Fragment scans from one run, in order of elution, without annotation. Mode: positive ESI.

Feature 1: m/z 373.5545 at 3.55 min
trace (0-5%): 284.0337 / 165.0596 / 198.8884 / 123.0564 / 124.0368 / 125.0698 / 132.0457 / 150.0475 / 118.9259 / 257.0067 / 232.8721 / 192.0892 / 160.0784 / 120.0455 / 109.0524 / 160.9115 / 184.0111 / 118.0672 | minor (5-20%): 119.0398 / 204.0672 / 137.0613 / 138.0933 / 280.8807 / 282.8654 / 148.9998 | major (20-50%): 108.0444 | dominant (50-100%): 136.0627

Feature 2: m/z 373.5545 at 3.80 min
trace (0-5%): 176.9883 / 158.0635 / 148.0740 / 174.0514 / 102.9911 / 282.8820 / 220.9255 / 109.0499 / 219.9371 / 134.0560 / 318.1151 / 260.8991 / 136.9327 / 149.0248 / 148.0342 / 194.0003 / 130.0726 / 160.0500 / 241.0793 / 106.0280 / 336.7970 / 121.0546 | minor (5-20%): 204.0657 / 137.0590 / 122.0637 / 120.0783 / 119.0392 / 150.0598 / 320.0669 / 178.9563 | dominant (50-100%): 136.0615 / 108.0454

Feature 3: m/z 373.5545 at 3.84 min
trace (0-5%): 148.0639 / 109.0496 / 231.8637 / 150.0602 / 125.0752 / 176.0966 / 136.9317 / 205.0687 / 138.0612 / 137.0673 / 284.0411 / 204.0617 / 194.0823 / 157.0502 / 302.0361 / 175.0916 / 159.0772 / 176.9966 / 280.8918 | minor (5-20%): 119.0368 / 123.0574 / 130.0670 / 148.0389 | major (20-50%): 108.0455 | dominant (50-100%): 136.0630

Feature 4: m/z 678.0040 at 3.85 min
trace (0-5%): 424.8715 / 315.2687 | minor (5-20%): 381.7154 / 330.9367 / 447.9819 / 349.9987 / 369.0192 / 330.0486 / 191.0816 / 330.2560 / 410.9017 / 348.9428 / 356.1531 / 152.1074 / 439.8348 / 393.9199 / 268.9730 / 254.8571 / 426.0574 / 223.1031 / 586.6396 / 669.3129 / 314.9195 / 543.7222 | major (20-50%): 152.0520 / 565.3257 / 332.9452 / 528.7513 / 129.0983 / 270.0406 / 136.0577 / 257.1190 / 174.0243 / 232.9511 | dominant (50-100%): 302.1423 / 377.0737

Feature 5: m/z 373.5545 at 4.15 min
trace (0-5%): 147.0916 / 280.8832 / 123.0640 / 151.0625 / 204.0635 / 106.0309 / 202.9060 / 118.0614 / 186.0782 / 264.9030 / 125.0765 / 214.0614 / 126.0715 / 124.0467 / 130.9927 / 130.0615 / 178.9487 / 165.0679 / 136.9330 / 260.8799 | minor (5-20%): 119.0380 / 137.0656 / 176.9912 / 109.0449 / 148.0395 / 178.0683 | major (20-50%): 108.0440 | dominant (50-100%): 136.0621

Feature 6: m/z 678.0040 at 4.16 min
trace (0-5%): 601.4006 / 642.1334 / 136.0545 / 512.8624 / 637.0109 / 476.3682 / 658.6762 / 396.4485 / 308.8548 | minor (5-20%): 467.0015 / 399.0402 / 532.4156 / 644.8423 / 410.1823 / 296.9184 / 350.0003 / 476.2709 / 296.0829 / 350.9864 / 423.2042 / 390.8039 / 331.0534 / 367.9601 / 405.1123 / 410.8974 | major (20-50%): 245.0832 / 300.8998 / 561.7300 / 660.6999 / 330.0674 / 458.7912 | dominant (50-100%): 216.9072 / 330.9359

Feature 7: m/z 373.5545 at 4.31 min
trace (0-5%): 118.0671 / 204.0649 / 109.0284 / 123.0533 / 266.1159 / 205.0683 / 198.8775 / 194.9602 / 176.9953 / 124.0578 / 136.9261 / 131.0419 / 122.0589 / 164.9889 | minor (5-20%): 137.0632 / 119.0333 / 125.0715 | major (20-50%): 108.0452 | dominant (50-100%): 136.0623

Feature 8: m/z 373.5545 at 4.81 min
trace (0-5%): 121.0500 / 214.8492 / 282.8656 / 222.0774 / 137.0657 / 280.8861 / 161.0921 / 302.0382 / 321.0217 / 224.0766 / 100.9900 / 164.8748 / 177.0647 / 159.0593 / 122.0570 / 136.1343 / 256.8347 / 240.0883 / 272.0291 / 162.0598 / 204.0686 | minor (5-20%): 109.0484 / 119.0325 / 106.0329 | major (20-50%): 108.0453 | dominant (50-100%): 136.0629

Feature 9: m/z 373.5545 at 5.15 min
trace (0-5%): 196.9137 / 134.9755 / 139.0764 / 253.1547 / 123.0575 / 108.9832 / 148.0700 / 175.9156 / 207.9100 / 282.8817 / 130.0610 | minor (5-20%): 137.0640 / 119.0354 / 176.9862 / 109.0481 / 280.8892 / 262.8760 / 125.0723 | dominant (50-100%): 136.0626 / 108.0457

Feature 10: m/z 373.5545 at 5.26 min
trace (0-5%): 120.0410 / 148.0319 / 123.0484 / 158.9827 / 157.0772 / 119.0307 / 177.0706 / 174.0754 / 113.9728 / 254.8204 / 134.0578 / 222.0861 / 314.0469 / 214.1308 / 109.0449 / 293.8243 | minor (5-20%): 137.0673 / 128.9632 / 187.0613 / 167.0824 / 110.0490 | major (20-50%): 108.0449 | dominant (50-100%): 136.0637

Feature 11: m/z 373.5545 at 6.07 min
trace (0-5%): 130.0625 / 122.0566 / 136.9360 / 123.0522 / 176.9892 / 186.0513 / 148.0753 / 262.8727 / 176.0569 / 118.0714 / 225.1028 / 222.0707 / 178.0729 / 103.0518 / 231.8716 / 126.1228 / 240.0819 | minor (5-20%): 137.0661 / 223.0854 / 169.0988 / 280.8950 / 138.0510 / 320.0641 / 190.0757 / 241.0856 / 119.0314 / 122.9809 | major (20-50%): 108.0451 | dominant (50-100%): 136.0610

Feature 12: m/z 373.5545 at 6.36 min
trace (0-5%): 123.0548 / 148.0784 / 119.0333 / 274.8286 / 148.0465 / 149.0137 / 122.9870 / 204.0651 | minor (5-20%): 108.0441 / 125.0732 / 122.0596 / 137.0671 / 153.9017 / 120.0395 / 135.0574 / 302.0451 / 176.0593 | dominant (50-100%): 136.0629

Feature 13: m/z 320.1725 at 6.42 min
minor (5-20%): 120.9487 / 120.9672 / 142.9826 / 256.8368 / 306.3358 / 247.7972 / 102.0753 / 246.1323 / 118.1014 / 191.0126 / 241.2086 / 255.1768 / 182.1434 / 311.0988 / 132.0250 | major (20-50%): 109.0120 / 142.9485 / 136.9309 / 184.8990 / 103.0544 / 108.0464 / 109.0671 / 220.9259 | dominant (50-100%): 202.9073 / 168.9033

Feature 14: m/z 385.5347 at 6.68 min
trace (0-5%): 136.1295 / 268.8248 / 221.8664 / 289.9675 / 150.0486 / 249.0491 / 209.0286 / 267.1190 / 104.0614 / 321.8151 / 161.0817 | minor (5-20%): 212.8651 / 193.8944 / 233.0739 / 186.9281 / 215.7780 / 144.0542 / 288.9908 / 236.8582 / 264.9916 / 136.9286 / 143.0819 / 208.9864 | major (20-50%): 157.0074 / 221.9200 / 147.0456 / 204.0650 / 254.8391 | dominant (50-100%): 136.0609

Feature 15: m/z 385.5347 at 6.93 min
trace (0-5%): 204.9109 / 120.9307 / 292.0818 / 146.0560 / 150.9862 / 193.9258 / 264.9508 / 233.8813 / 196.7755 / 191.1378 | minor (5-20%): 227.8688 / 191.0608 / 198.8395 / 291.8209 / 266.1739 / 228.8874 / 221.9227 / 264.8672 / 227.9082 / 120.8730 | major (20-50%): 148.0455 / 137.0719 / 211.8743 / 223.1000 | dominant (50-100%): 136.0606

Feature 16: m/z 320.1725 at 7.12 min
trace (0-5%): 152.9075 / 142.0724 / 142.9450 / 297.1173 / 203.0160 / 266.1002 / 155.1018 | minor (5-20%): 220.9145 / 136.9227 / 123.0546 / 240.8382 / 242.9026 / 202.9728 / 184.8945 / 109.9735 | major (20-50%): 171.0624 / 140.9604 | dominant (50-100%): 202.9121

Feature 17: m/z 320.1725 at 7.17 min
trace (0-5%): 260.1847 / 238.9114 / 274.9354 / 221.0159 / 170.0153 | minor (5-20%): 256.8262 / 118.0934 / 232.8695 / 183.9259 / 104.0627 / 220.9215 / 146.1299 / 260.1388 / 295.9554 / 241.8313 / 276.7163 / 121.0991 / 271.9025 | major (20-50%): 132.9673 / 146.0933 / 161.8919 / 134.8918 / 190.8491 | dominant (50-100%): 202.9084

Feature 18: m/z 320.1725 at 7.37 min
trace (0-5%): 253.7979 / 313.7230 / 265.3070 | minor (5-20%): 154.1567 / 198.9369 / 100.0560 / 148.9078 / 186.9144 / 153.9041 / 181.9355 / 122.1478 / 100.0054 / 202.9897 / 184.9716 / 119.0856 / 122.1092 / 286.3041 / 186.9584 / 197.8517 | major (20-50%): 122.0735 / 152.9040 / 184.9028 / 125.0570 / 190.9947 / 140.9572 / 145.0814 / 113.9510 | dominant (50-100%): 202.9111 / 220.9312

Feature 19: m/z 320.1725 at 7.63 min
trace (0-5%): 203.0876 / 292.0964 / 177.9201 / 193.9658 / 170.1049 / 192.0649 / 246.0335 | minor (5-20%): 140.9530 / 215.8473 / 103.0013 / 200.9364 / 180.9471 | major (20-50%): 161.8964 / 111.0771 / 193.8850 / 220.9201 / 122.9449 / 244.8729 | dominant (50-100%): 202.9073

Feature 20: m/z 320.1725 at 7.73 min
trace (0-5%): 222.9676 / 220.9733 / 223.0545 / 203.8336 / 223.0018 / 182.8020 | minor (5-20%): 178.8776 / 198.9276 / 103.9747 / 140.9471 / 220.9093 / 152.9130 / 185.9578 / 203.0060 / 162.9289 | major (20-50%): 222.8719 / 186.9106 / 162.8971 / 140.9064 | dominant (50-100%): 184.9015 / 202.9099

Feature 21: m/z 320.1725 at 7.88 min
trace (0-5%): 157.1418 / 118.1321 / 118.0783 / 164.9493 / 189.9761 / 297.3344 / 203.0795 | minor (5-20%): 144.9848 / 212.8584 / 134.8944 / 147.1171 / 203.9608 / 154.9805 / 140.9522 / 157.0968 / 203.8266 | major (20-50%): 200.9246 / 125.0620 / 156.8646 / 152.9096 | dominant (50-100%): 202.9109 / 220.9206 / 184.8897

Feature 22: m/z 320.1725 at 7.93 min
trace (0-5%): 104.9975 / 180.1411 / 317.9478 / 168.9198 | minor (5-20%): 124.0395 / 152.9048 / 311.0931 / 196.9670 / 256.8338 / 311.3246 / 182.9098 / 202.0260 / 260.9306 / 184.9043 / 198.9826 | major (20-50%): 100.0439 / 311.1772 / 220.9116 / 142.9465 | dominant (50-100%): 310.9699 / 202.9049

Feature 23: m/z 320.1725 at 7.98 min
trace (0-5%): 286.7514 / 247.7425 / 186.9128 / 190.8213 / 244.1783 / 285.9071 | minor (5-20%): 160.8977 / 184.9060 / 202.8239 / 205.0936 / 184.9516 / 260.2127 / 238.9379 | major (20-50%): 100.0481 / 132.0893 / 198.9471 / 138.9339 / 146.9266 / 196.9568 / 212.9283 / 262.8952 | dominant (50-100%): 202.9098 / 220.9300

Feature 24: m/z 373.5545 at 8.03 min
trace (0-5%): 312.0366 / 204.0008 / 213.8633 / 119.0359 / 133.0484 / 188.1128 / 150.0529 / 216.0627 / 240.0928 / 136.1413 / 320.0570 / 280.8762 / 159.0755 / 150.0824 / 202.9123 / 192.9917 / 270.9170 | minor (5-20%): 176.9939 / 270.8375 / 188.0615 / 205.0707 / 106.0401 / 180.9834 / 262.8704 / 298.8955 / 269.7998 / 204.0763 / 168.0853 / 222.0739 / 216.0352 / 109.0613 / 147.0627 | major (20-50%): 137.0634 / 108.0425 / 177.0697 | dominant (50-100%): 136.0621

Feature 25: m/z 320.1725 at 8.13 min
trace (0-5%): 206.1009 / 203.7667 / 268.8808 / 222.7967 / 141.8303 / 238.7433 / 244.9751 | minor (5-20%): 124.0122 / 171.0558 / 111.0533 / 140.9564 / 274.8366 / 204.9184 / 171.1304 / 136.0631 / 274.9004 / 196.9253 / 131.0795 / 202.9816 | major (20-50%): 220.9211 / 152.8964 / 198.9268 / 198.8557 / 153.0687 / 204.8659 / 109.9582 / 130.9816 / 244.8778 / 175.9111 | dominant (50-100%): 130.9432 / 202.9052 / 111.1147 / 184.8943 / 144.9562

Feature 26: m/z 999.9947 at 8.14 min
trace (0-5%): 241.7853 / 293.8208 / 654.5105 / 635.1341 / 941.0265 / 404.8819 / 878.8878 / 905.4409 / 916.6718 / 962.1281 | minor (5-20%): 890.5767 / 319.1602 / 582.3655 / 821.9855 / 239.8147 / 167.8761 / 572.9989 / 590.9759 / 748.3495 / 381.0875 / 746.5575 / 378.7142 / 567.4802 / 556.0110 / 140.8707 | major (20-50%): 655.9598 | dominant (50-100%): 143.0701

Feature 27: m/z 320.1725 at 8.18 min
trace (0-5%): 190.8491 / 198.8340 / 216.0064 / 244.0874 / 125.1320 / 184.1654 | minor (5-20%): 220.9093 / 209.7838 / 152.9000 / 171.0671 / 106.9429 / 117.0157 / 171.1024 / 199.0266 / 119.1155 / 258.9221 / 160.1024 / 198.8902 | major (20-50%): 119.0814 / 184.8879 / 130.9050 / 215.8668 | dominant (50-100%): 202.9059 / 198.9305 / 116.8884 / 125.0571

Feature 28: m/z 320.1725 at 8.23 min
trace (0-5%): 203.0550 / 156.8883 / 161.8018 / 172.8937 / 203.8470 | minor (5-20%): 180.9678 / 256.8303 / 134.8907 / 204.9120 / 142.9026 / 242.8654 / 272.1688 / 152.9040 / 143.0243 | major (20-50%): 173.0443 / 188.9127 / 202.9096 / 125.0531 | dominant (50-100%): 100.0494 / 184.8968 / 140.9408 / 142.9567

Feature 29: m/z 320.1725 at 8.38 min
trace (0-5%): 184.9009 / 125.0563 / 204.9751 / 117.8886 / 175.0835 / 224.7578 | minor (5-20%): 198.8754 / 204.9322 / 140.9060 / 186.9137 / 151.8885 / 203.0178 / 279.0757 / 126.0117 / 160.0082 / 140.9960 / 316.6601 / 125.0218 / 236.9580 / 192.7798 / 111.0570 / 238.0977 / 218.7898 | major (20-50%): 100.0417 / 109.9770 / 140.9487 / 198.9328 / 188.9242 | dominant (50-100%): 202.9097 / 220.9081

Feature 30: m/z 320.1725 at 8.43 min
trace (0-5%): 253.7250 / 110.0370 / 142.9448 / 289.3049 / 203.1121 | minor (5-20%): 163.0306 / 143.0830 / 180.9663 / 110.9453 / 200.9575 / 222.9171 / 240.9043 / 216.0313 / 128.9426 / 184.9147 / 118.9230 / 230.8710 / 125.8419 / 232.8188 / 222.1564 / 230.9359 / 187.9695 / 202.9897 / 233.0529 / 164.1988 | major (20-50%): 121.9541 / 129.9584 / 159.8983 | dominant (50-100%): 202.9093

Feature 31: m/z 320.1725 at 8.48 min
minor (5-20%): 125.0983 / 274.8186 / 184.9060 / 158.8930 / 186.9573 / 198.8845 / 130.8765 / 143.8883 / 223.2508 / 215.8680 / 147.0311 / 203.0835 / 268.9932 / 220.9209 / 185.0702 / 202.9734 / 242.1252 | major (20-50%): 125.0613 / 145.0230 / 186.9188 / 102.9760 / 220.0803 / 216.0451 | dominant (50-100%): 202.9038

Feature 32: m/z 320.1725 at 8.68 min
trace (0-5%): 230.7465 / 210.9031 / 247.2291 / 156.1731 / 138.0516 / 240.2050 / 274.8684 | minor (5-20%): 304.8637 / 151.9549 / 184.9366 / 153.0696 / 203.0795 / 153.0967 / 103.9398 / 153.1441 / 188.8943 / 126.9911 / 212.1939 / 168.9074 | major (20-50%): 125.0574 / 184.8901 / 100.0452 | dominant (50-100%): 202.9039

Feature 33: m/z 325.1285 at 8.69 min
trace (0-5%): 101.0125 | minor (5-20%): 162.9319 / 159.0701 / 100.9780 / 232.8625 / 124.1078 / 220.9259 / 175.9933 / 163.1189 | major (20-50%): 149.9230 / 142.9339 / 244.8660 / 100.9492 / 139.0731 | dominant (50-100%): 202.9121

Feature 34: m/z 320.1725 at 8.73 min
minor (5-20%): 113.0156 / 300.7399 / 133.0069 / 118.9241 / 222.8517 / 196.9269 / 202.9048 / 186.9119 / 221.0060 / 112.8531 / 159.0249 / 133.0927 / 190.2130 / 268.9733 / 214.8498 / 287.9142 / 228.2124 | major (20-50%): 184.9015 / 100.0438 / 103.9607 / 198.8959 / 182.9093 | dominant (50-100%): 220.9237 / 132.9689

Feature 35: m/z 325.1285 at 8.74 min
trace (0-5%): 128.8671 | minor (5-20%): 214.8924 / 184.9003 / 125.9684 / 140.9543 / 148.9085 / 136.8795 / 146.1395 / 141.1611 / 186.9051 / 162.8813 | major (20-50%): 244.8761 / 122.9746 / 214.8611 / 220.9171 / 246.8898 / 152.9508 / 200.9577 / 211.8587 | dominant (50-100%): 202.9141

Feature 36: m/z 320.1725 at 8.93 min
trace (0-5%): 203.1511 / 233.9122 / 148.9633 / 136.8513 / 311.7404 / 187.7877 | minor (5-20%): 109.9403 / 112.1063 / 118.9226 / 239.1470 / 214.7788 / 156.2008 / 219.9852 / 118.9439 / 239.1760 / 252.2681 / 183.0382 | major (20-50%): 125.0552 / 184.9025 / 202.9347 / 103.9535 / 186.9143 / 143.0346 / 180.8960 / 220.9158 / 142.9408 | dominant (50-100%): 100.0464

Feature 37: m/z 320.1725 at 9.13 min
trace (0-5%): 175.9404 / 203.0795 / 235.2447 / 309.7711 / 145.0457 / 118.1187 / 159.9431 / 196.2125 / 270.2907 / 305.3237 | minor (5-20%): 207.0013 / 214.2574 / 118.0904 / 198.8822 / 192.8984 / 198.9808 / 236.8716 / 100.0826 / 100.1173 / 201.0126 | major (20-50%): 100.0460 / 124.9635 / 220.9252 / 200.9478 / 159.8963 | dominant (50-100%): 202.9066 / 184.9030

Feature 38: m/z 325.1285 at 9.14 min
minor (5-20%): 179.0844 / 120.8757 / 158.8923 / 273.8951 / 122.9313 / 140.8299 / 216.7461 / 225.7630 | major (20-50%): 164.8688 / 264.8931 / 128.8722 / 126.9447 / 204.8971 | dominant (50-100%): 202.9086

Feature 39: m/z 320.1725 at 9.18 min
minor (5-20%): 126.9290 / 220.9267 / 184.8935 / 158.0605 / 100.0802 / 214.8893 / 122.9590 / 256.8164 / 214.1162 / 107.9635 / 125.1495 / 182.9548 / 200.7935 / 213.8835 / 314.1512 / 197.8678 / 194.1092 / 241.9307 | major (20-50%): 126.0620 / 100.0462 / 168.9126 / 158.9358 / 201.9259 / 122.0603 / 125.0569 | dominant (50-100%): 202.9089

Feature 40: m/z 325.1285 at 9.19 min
trace (0-5%): 165.9864 / 124.1382 / 114.9854 / 180.9324 / 170.2169 / 234.0521 / 251.7683 | minor (5-20%): 220.9196 / 148.9479 / 262.8818 / 176.2294 / 180.8982 / 194.8467 / 153.1516 / 184.9032 / 231.8864 | major (20-50%): 264.8777 / 146.8992 / 224.9798 / 124.0745 / 153.1194 / 136.9186 / 138.9637 | dominant (50-100%): 202.9074 / 129.0604

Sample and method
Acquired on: 6530 QTOF
Run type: blank
Dataset: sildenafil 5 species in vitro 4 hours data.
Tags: sildeanfil, meatoblism, 5 speicis
Accession: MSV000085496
